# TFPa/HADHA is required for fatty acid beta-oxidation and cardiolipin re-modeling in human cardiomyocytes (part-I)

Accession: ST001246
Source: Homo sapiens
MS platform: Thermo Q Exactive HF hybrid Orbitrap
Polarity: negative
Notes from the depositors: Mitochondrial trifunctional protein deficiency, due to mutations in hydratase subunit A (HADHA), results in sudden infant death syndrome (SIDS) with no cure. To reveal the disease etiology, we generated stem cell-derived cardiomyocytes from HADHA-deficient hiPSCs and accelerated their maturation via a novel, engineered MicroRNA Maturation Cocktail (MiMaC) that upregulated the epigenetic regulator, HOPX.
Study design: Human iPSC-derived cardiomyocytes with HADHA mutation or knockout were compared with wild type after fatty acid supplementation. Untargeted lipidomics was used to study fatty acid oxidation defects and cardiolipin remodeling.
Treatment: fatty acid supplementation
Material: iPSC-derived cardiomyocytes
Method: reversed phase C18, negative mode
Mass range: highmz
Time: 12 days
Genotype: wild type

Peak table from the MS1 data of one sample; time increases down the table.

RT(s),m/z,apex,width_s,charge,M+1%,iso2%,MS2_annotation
234,1544.043,2.6e7,2,1,93,47,
234,1566.024,2.3e6,2,1,95,-,
234,1543.807,1.4e5,1,1,114,50,
235,1642.015,1.4e5,2,1,80,42,
235,1648.030,3.3e5,3,-,-,-,
235,1580.029,1.7e5,2,1,94,57,
235,1651.009,1.4e5,3,-,-,-,
235,1623.981,1.5e5,3,1,98,93,
237,1652.025,5.7e5,3,1,93,-,
238,1716.045,8.2e6,3,1,101,56,
238,1630.043,5.7e6,2,1,99,52,
238,1544.043,2.6e6,2,1,93,47,
238,1738.024,1.7e6,3,1,95,55,
238,1570.056,7.3e5,3,1,86,43,
238,1654.037,5.4e5,3,1,67,-,
238,1666.029,2.9e5,3,1,91,-,
238,1820.027,2.5e5,3,1,107,-,
238,1680.059,2.2e5,5,1,81,-,
238,1595.062,1.9e5,2,-,-,-,
238,1620.071,1.8e5,3,1,102,54,
239,1822.031,1.5e5,4,1,62,39,
240,1692.044,5.3e5,2,1,92,49,
240,1714.025,2.0e5,2,1,92,-,
240,1764.040,4.8e5,2,1,100,55,
240,1742.057,1.3e6,3,1,95,55,
241,1768.075,8.2e6,2,1,102,59,
241,1682.075,3.6e6,2,1,98,54,
241,1719.063,2.8e6,2,1,58,23,
241,1790.055,1.3e6,3,1,101,57,
241,1706.073,1.1e6,2,1,97,53,
241,1656.058,1.1e6,5,1,94,50,
241,1596.073,8.7e5,2,1,92,45,
241,1633.062,6.3e5,2,1,52,20,
241,1620.074,4.8e5,2,1,98,55,
241,1741.044,4.3e5,3,-,-,-,
241,1668.043,4.1e5,2,1,79,38,
241,1606.042,1.6e5,3,1,91,69,
241,1594.057,1.5e5,2,1,111,-,
242,1704.056,2.2e5,3,-,-,-,
243,1705.061,2.1e5,3,-,-,-,
243,1872.059,1.8e5,3,1,107,-,
243,1794.078,1.7e5,3,1,57,29,
244,1745.079,2.7e5,2,1,54,23,
244,1766.057,1.9e5,2,1,99,-,
249,1496.043,1.6e5,2,1,85,43,
249,1572.075,1.5e5,2,1,90,44,
249,1608.058,1.4e5,2,1,107,61,
250,1448.071,2.1e5,2,1,84,40,
253,1261.741,4.6e5,3,1,68,28,
253,1682.073,2.4e5,2,1,100,66,
253,1546.057,1.9e5,2,1,84,-,
253,1598.090,1.6e5,2,1,94,45,
253,1660.091,6.0e5,2,1,100,52,
253,1522.059,3.5e5,2,1,88,48,
253,1976.257,1.6e5,2,1,110,73,
253,1954.276,2.5e5,2,1,108,69,
254,1548.075,5.3e6,2,1,92,45,
254,1570.056,9.0e5,2,1,90,61,
254,1644.096,3.7e5,2,1,92,53,
254,1666.080,1.4e5,2,1,94,53,
255,1242.742,2.0e5,3,-,-,-,
256,1241.738,3.0e5,3,-,-,-,
257,1639.084,1.5e5,2,1,88,-,
258,1696.077,1.6e5,2,1,98,-,
259,1231.770,1.9e5,3,1,75,28,
262,1565.064,5.0e5,2,1,83,43,
262,1671.069,2.2e5,2,-,-,-,
262,1308.749,1.4e5,3,1,43,-,
262,1285.764,1.3e6,3,1,70,30,
262,1672.075,8.0e5,3,1,87,45,
262,1262.723,6.9e5,3,-,-,-,
262,1694.056,3.8e5,2,1,86,46,
262,1272.752,2.9e5,3,1,42,13,
262,1289.740,2.7e5,2,-,-,-,
262,1228.752,2.6e5,3,-,-,-,
262,1353.751,1.7e5,3,-,-,-,
263,1225.743,3.3e6,3,1,70,28,
263,1261.720,1.0e6,2,-,-,-,
263,1263.720,5.7e5,3,1,55,19,
263,1271.748,4.5e5,3,-,-,-,
263,1288.734,3.6e5,3,-,-,-,
263,1307.745,2.1e5,3,-,-,-,
263,1354.754,1.4e5,3,1,47,-,
263,1744.072,3.6e5,2,1,99,59,
263,1615.080,3.3e5,4,-,-,-,
264,1721.085,1.9e5,2,-,-,-,
264,1698.088,1.6e5,3,1,84,-,
264,1722.091,2.8e6,2,1,99,55,
264,1794.086,1.1e6,5,1,105,61,
264,1665.096,2.6e5,3,1,109,-,
264,1660.091,2.0e5,3,1,87,68,
264,1710.104,1.4e5,3,1,102,-,
264,1686.106,8.2e5,3,1,98,56,
265,1712.122,3.9e5,4,1,115,54,
265,1558.022,2.4e5,4,-,-,-,
265,1684.089,1.8e5,2,1,109,-,
265,1772.478,1.5e5,3,-,-,-,
265,1772.106,6.2e7,3,1,105,59,
265,1748.106,2.8e6,3,1,106,-,
265,1647.070,8.6e5,4,1,109,68,
265,1751.116,6.3e5,3,1,32,9,
265,1772.394,4.1e5,3,1,122,78,
265,1770.087,3.3e5,3,-,-,-,
265,1773.335,3.2e5,3,1,66,-,
265,1211.741,2.8e5,3,1,76,-,
265,1582.020,1.9e5,4,1,81,-,
265,1771.727,2.1e5,3,1,81,-,
266,1773.482,1.9e5,3,1,77,-,
266,1750.113,1.6e6,3,-,-,-,
266,1771.094,3.3e5,3,-,-,-,
267,1608.058,4.8e6,2,1,93,51,
267,1798.118,1.1e6,3,1,110,64,
267,1604.112,4.1e5,3,1,83,39,
267,1584.043,1.9e5,5,-,-,-,
267,1444.011,1.6e5,3,1,83,56,
268,1641.096,3.0e5,4,1,100,-,
268,1634.074,3.1e6,2,1,101,53,
268,1697.084,1.1e6,2,1,97,54,
268,1691.113,5.2e5,2,1,96,55,
268,1470.027,2.9e5,2,1,89,50,
268,1719.062,2.1e5,2,1,113,-,
269,1638.084,1.9e5,4,1,51,-,
269,1616.090,3.2e5,3,1,132,80,
269,1667.114,2.1e5,3,-,-,-,
269,1622.060,2.6e5,3,1,129,-,
269,1673.085,5.6e5,4,1,100,-,
269,1559.053,4.6e5,3,1,94,49,
269,1566.074,2.3e5,3,1,100,-,
270,1496.044,1.9e6,3,1,90,43,C80H153O20P2-
270,1611.077,9.0e5,4,1,54,22,
270,1668.121,2.1e5,3,1,50,-,
270,1643.111,1.9e5,6,-,-,-,
270,1536.056,1.5e5,4,-,-,-,
270,1695.062,1.5e5,5,-,-,-,
270,1553.081,1.5e5,3,1,96,50,
270,1725.109,3.8e5,4,1,56,22,
270,1650.089,2.9e5,4,1,47,19,
271,1700.102,4.1e5,4,1,50,23,
271,1675.095,3.8e5,5,1,45,18,
271,1585.068,3.6e5,3,1,93,50,
271,1670.051,1.4e5,3,1,123,87,
271,1696.071,2.0e5,5,-,-,-,
271,1721.078,1.6e5,4,-,-,-,
272,1535.053,1.7e5,4,-,-,-,
272,1624.076,3.2e5,5,1,90,50,
272,1598.063,3.1e5,6,1,82,52,
272,1646.052,1.5e5,5,-,-,-,
273,1574.064,4.0e5,3,-,-,-,
273,1593.094,2.7e5,7,-,-,-,
273,1619.120,1.9e5,3,-,-,-,
273,1542.076,1.7e5,4,1,96,-,
273,1575.068,3.7e5,3,1,56,23,
273,1592.088,3.5e5,6,-,-,-,
273,1596.035,1.8e5,3,1,99,-,
274,1569.095,7.7e5,3,-,-,-,
274,1594.105,1.5e5,6,1,52,-,
274,1568.091,8.2e5,3,-,-,-,
274,1570.101,4.0e5,3,1,38,7,
274,1590.072,3.0e5,3,1,101,-,
274,1622.138,1.6e5,2,1,104,39,
274,1544.070,1.8e5,2,1,77,41,
275,1555.095,1.9e5,2,1,103,50,
275,1561.071,1.8e5,3,1,95,47,
275,1548.070,1.4e5,2,1,94,-,
276,1511.079,2.2e5,2,1,87,101,
276,1466.078,1.6e5,1,-,-,-,
276,1489.096,5.9e5,2,1,91,59,
276,1543.150,2.1e5,2,1,82,41,
276,1476.101,4.7e5,2,1,94,73,
276,1446.613,1.9e5,3,2,192,-,
277,1546.152,3.8e5,4,-,-,-,
277,1532.136,3.6e5,5,1,102,47,
277,1810.912,2.1e5,3,-,-,-,
278,1810.421,3.1e5,3,-,-,-,
278,1815.932,2.6e5,3,2,122,-,
278,1817.429,2.2e5,3,-,-,-,
278,1808.424,2.0e5,3,-,-,-,
278,1817.927,1.4e5,3,-,-,-,
278,1464.149,5.8e6,3,1,89,42,
278,1450.134,2.1e6,4,1,92,43,
278,1808.925,4.0e5,3,2,120,-,
278,1547.156,3.3e5,4,1,49,-,
278,1816.931,2.9e5,3,-,-,-,
278,1440.105,2.7e5,5,-,-,-,
278,1503.112,2.0e5,4,1,85,60,
278,1479.116,1.9e5,4,1,49,16,
278,1811.407,1.4e5,4,-,-,-,
278,1517.125,4.9e5,5,1,101,52,
279,1590.132,8.9e5,3,1,99,50,
280,1441.098,3.0e5,4,1,97,51,
280,1540.116,2.1e5,2,1,50,20,
281,1515.113,9.2e5,2,1,91,-,
281,1537.094,3.4e5,2,1,93,86,
281,1648.077,2.4e5,2,1,103,-,
281,1701.117,1.9e5,2,1,97,53,
281,1618.107,1.5e5,2,1,109,88,
281,1600.080,1.5e5,2,1,89,-,
281,1626.096,5.8e5,2,1,96,50,
281,1594.103,2.1e5,2,1,74,-,
282,1518.074,1.1e6,3,1,93,49,
282,1543.061,2.3e5,4,-,-,-,
283,1470.076,8.3e5,3,1,87,43,
283,1528.107,1.5e5,3,1,94,50,
284,1456.060,2.5e5,3,1,88,41,
284,1475.595,1.6e5,2,2,131,-,
284,1207.770,1.2e6,3,1,67,28,
284,1540.053,8.8e5,3,1,87,48,
284,1233.785,7.5e5,3,1,75,31,
284,1493.133,3.5e5,2,1,81,39,
284,1563.107,2.3e5,3,1,74,33,
284,1467.115,1.5e5,4,-,-,-,
286,1566.065,2.0e5,2,1,84,-,
287,1544.089,2.9e5,3,1,91,48,
288,1701.116,1.6e5,2,1,95,59,
288,1259.800,1.1e6,3,1,74,31,
288,1522.107,3.5e5,2,1,91,49,
288,1645.129,2.9e5,2,1,96,52,
288,1508.092,2.0e5,2,1,92,43,
288,1619.111,5.7e5,2,-,-,-,
288,1478.059,1.6e5,2,1,94,43,
289,1695.143,2.2e5,2,1,108,57,
289,1559.109,4.3e5,5,-,-,-,
289,1669.127,4.2e5,2,1,107,59,
289,1594.104,1.7e5,6,-,-,-,
289,1573.125,1.2e6,5,-,-,-,
289,1558.106,4.4e5,5,-,-,-,
289,1528.074,3.1e5,3,1,91,49,
289,1704.139,1.7e5,5,1,94,57,
289,1502.059,1.6e5,3,1,97,54,
289,1690.124,1.4e5,4,1,93,56,
290,1608.122,1.4e6,4,1,100,52,
290,1622.136,5.0e6,4,1,96,51,
290,1545.162,3.4e5,4,1,93,45,
291,1981.897,2.1e5,3,2,209,-,
292,1957.392,2.4e5,3,2,133,-,
292,1620.121,1.6e6,3,1,100,-,
292,1572.121,1.3e6,5,-,-,-,
292,1595.108,1.5e5,6,-,-,-,
292,1642.111,1.5e5,5,1,89,50,
293,1570.104,3.7e5,3,1,89,-,
293,1634.137,2.3e5,2,1,113,53,
293,1645.125,1.7e5,2,-,-,-,
293,1648.150,7.4e5,3,1,88,49,
293,1646.135,4.6e5,2,1,93,-,
294,1598.135,1.2e6,2,1,83,44,
294,1584.121,3.7e5,2,1,98,50,
294,1596.120,6.9e5,3,1,96,-,
294,1674.168,2.7e5,2,1,98,58,
294,1534.103,2.0e5,2,1,85,42,
294,1611.140,5.3e5,3,1,48,21,
294,1551.113,1.4e5,5,-,-,-,
295,1625.155,1.5e6,3,1,52,21,
295,1959.908,1.6e5,3,1,63,-,
295,1959.405,1.4e5,3,1,92,32,
295,1656.140,1.6e5,4,1,94,52,
295,1574.137,5.9e6,3,1,94,48,
295,1560.122,1.5e6,4,1,94,47,
296,1933.897,1.4e5,3,2,201,-,
296,1908.889,2.6e5,3,2,227,-,
298,1546.106,3.1e6,3,1,95,-,
298,1507.095,1.6e6,3,1,97,46,
298,1496.070,1.3e6,3,1,94,45,
298,1253.772,3.7e5,3,1,65,31,
298,1285.029,2.2e5,2,1,86,38,
298,1568.087,1.9e5,3,1,94,-,
298,1313.794,1.6e5,4,1,77,33,
299,1600.154,6.3e5,3,1,92,50,
299,1489.048,4.4e5,3,1,91,50,
299,1528.059,3.1e5,3,1,89,-,
299,1586.137,2.6e5,3,1,86,43,
299,1589.094,1.4e5,3,1,96,53,
299,1500.075,8.1e6,2,1,89,43,
299,1539.084,1.7e6,3,1,90,46,
299,1522.085,6.5e5,3,1,87,45,
299,1578.094,5.2e5,3,1,96,-,
300,1533.111,1.3e6,2,1,94,47,
300,1572.121,2.0e6,3,1,96,-,
300,1626.168,9.0e5,3,1,107,55,
300,1612.153,3.6e5,3,1,100,50,
300,1526.093,2.2e5,2,1,80,-,
300,1594.104,2.0e5,4,1,106,-,
300,1622.138,1.8e5,4,1,103,-,
300,1515.064,4.4e5,3,1,92,48,
301,1548.101,1.8e6,3,1,93,47,
301,1258.030,1.9e5,2,1,75,31,
302,1551.111,3.1e5,3,-,-,-,
302,1530.057,1.8e6,2,1,96,48,
302,1554.076,1.2e6,3,1,88,53,
302,1279.826,4.0e5,4,1,75,30,
302,1576.043,2.0e5,2,1,100,-,
302,1604.093,2.0e5,2,1,96,49,
302,1630.099,1.4e5,4,1,88,54,
303,1552.031,1.8e5,2,1,104,-,
303,1480.041,6.3e5,2,1,96,45,
303,1504.059,2.5e5,3,1,88,-,
303,1512.043,1.8e5,2,1,102,60,
304,1554.112,5.9e5,3,-,-,-,
304,1512.078,1.5e5,2,-,-,-,
304,1583.143,1.5e5,9,-,-,-,
305,1498.085,2.7e5,6,1,94,-,
305,1590.149,6.5e5,4,1,99,51,
305,1594.143,5.2e5,3,1,91,-,
305,1576.132,3.7e5,4,1,88,52,
306,1608.158,1.1e6,3,1,102,56,
306,1596.145,2.7e5,4,-,-,-,
306,1506.091,9.7e5,2,1,94,49,
306,1626.169,6.6e5,3,1,95,56,
306,1556.111,4.2e5,5,-,-,-,
306,1602.128,1.4e5,5,1,101,-,
307,1524.101,1.3e6,2,1,93,47,
307,1616.166,2.6e5,2,1,100,-,
307,1622.156,1.9e5,7,-,-,-,
307,1482.055,4.3e5,3,1,92,46,
307,1634.173,4.0e5,3,1,104,58,
308,1532.105,9.6e5,3,1,89,48,
308,1580.133,3.8e5,6,1,97,69,
308,1642.182,2.4e5,3,1,108,55,
308,1620.168,2.2e5,6,1,83,-,
308,1630.150,1.7e5,4,1,76,54,
308,1277.810,1.5e5,3,-,-,-,
308,1629.171,1.6e5,5,-,-,-,
309,1660.193,1.4e5,3,1,109,68,
310,1618.181,2.9e5,2,1,101,-,
310,1606.141,1.7e5,8,1,77,-,
310,1604.165,1.7e5,2,1,94,-,
311,1637.190,1.7e5,3,1,69,-,
311,1611.177,1.7e5,2,-,-,-,
311,1557.128,3.6e5,3,1,60,27,
311,1568.165,2.3e5,2,1,97,72,
311,1594.180,4.6e5,2,1,89,63,
312,1490.096,2.2e6,3,1,97,50,
312,1514.080,3.5e5,5,1,72,-,
312,1464.078,5.7e5,2,1,97,51,
312,1506.090,2.3e5,6,1,92,-,
312,1488.041,2.1e5,3,1,93,-,
312,1276.019,2.1e5,3,1,81,39,
314,1468.014,6.9e5,3,1,98,48,
314,1512.063,4.1e5,4,1,97,-,
314,1985.329,2.3e5,3,1,130,90,
314,1370.052,2.0e5,4,1,57,21,
314,1445.819,2.0e5,2,1,94,37,
314,1468.116,1.8e5,3,1,100,47,
314,1446.033,2.8e7,3,1,94,45,C82H147N2O14P2-
314,1516.110,1.6e6,3,1,97,45,
314,1446.246,1.7e5,3,1,92,47,
314,1261.815,4.1e6,4,1,70,31,
314,1369.053,2.0e5,3,-,-,-,
314,1453.111,3.9e6,3,1,95,47,
315,1472.049,1.0e7,3,1,95,46,
315,1235.799,1.3e6,4,1,73,29,
315,1532.105,1.0e6,3,1,105,55,
315,1521.221,1.7e5,3,1,50,20,
316,1564.091,2.3e5,6,1,86,64,
316,1544.130,1.8e5,3,1,41,-,
316,1491.061,2.3e5,2,-,-,-,
316,1542.127,3.7e5,3,1,87,-,
316,1520.222,1.8e5,3,-,-,-,
316,1599.212,1.8e5,3,1,120,52,
316,1494.025,1.8e5,3,1,93,-,
317,1479.127,2.2e6,3,1,96,47,
317,1558.120,1.4e6,2,1,100,56,
317,1590.107,3.9e5,2,1,103,-,
317,1538.077,1.9e5,4,-,-,-,
317,1540.081,1.8e5,3,1,70,-,
318,1498.064,1.3e7,3,1,95,48,
318,1516.074,5.2e5,2,1,92,51,
318,1520.041,2.2e5,2,1,109,52,
318,1592.116,2.1e5,2,1,35,-,
318,1493.116,2.1e5,2,1,42,15,
318,1539.081,1.8e5,4,-,-,-,
318,1456.075,3.7e5,5,1,98,-,
318,1602.167,3.2e5,2,1,97,-,
318,1524.078,3.1e5,4,1,90,-,
318,1523.177,2.3e5,2,1,103,46,
318,1577.150,1.4e5,3,-,-,-,
319,1604.174,1.7e5,2,1,47,-,
319,1482.091,6.1e6,3,1,95,46,
319,1574.135,2.6e5,4,1,89,85,
320,1526.138,4.4e6,3,1,92,46,
320,1448.049,7.2e5,3,1,88,45,
320,1515.134,1.9e5,3,-,-,-,
321,1512.122,1.2e6,3,1,92,45,
321,1432.075,6.8e5,2,1,87,41,
321,1530.145,2.1e5,3,1,24,-,
321,1608.139,1.6e5,3,1,89,54,
321,1522.109,1.4e5,3,1,77,-,
321,1271.040,1.5e5,3,1,80,39,
321,1508.106,6.4e5,7,1,95,-,
322,1552.153,2.1e6,2,1,94,47,
322,1538.138,7.1e5,2,1,93,43,
322,1458.089,4.7e5,3,1,90,41,
323,1510.114,4.7e5,6,1,62,-,
323,1660.172,2.3e5,6,1,89,52,
325,1578.168,1.7e7,4,1,97,50,
325,1564.153,2.6e6,5,1,96,48,
325,1526.116,8.6e5,3,1,101,-,
325,1550.118,1.8e5,4,1,79,-,
327,1628.183,2.0e6,2,1,99,-,
327,1496.106,1.8e5,3,1,86,42,
327,1614.167,5.2e5,3,1,110,-,
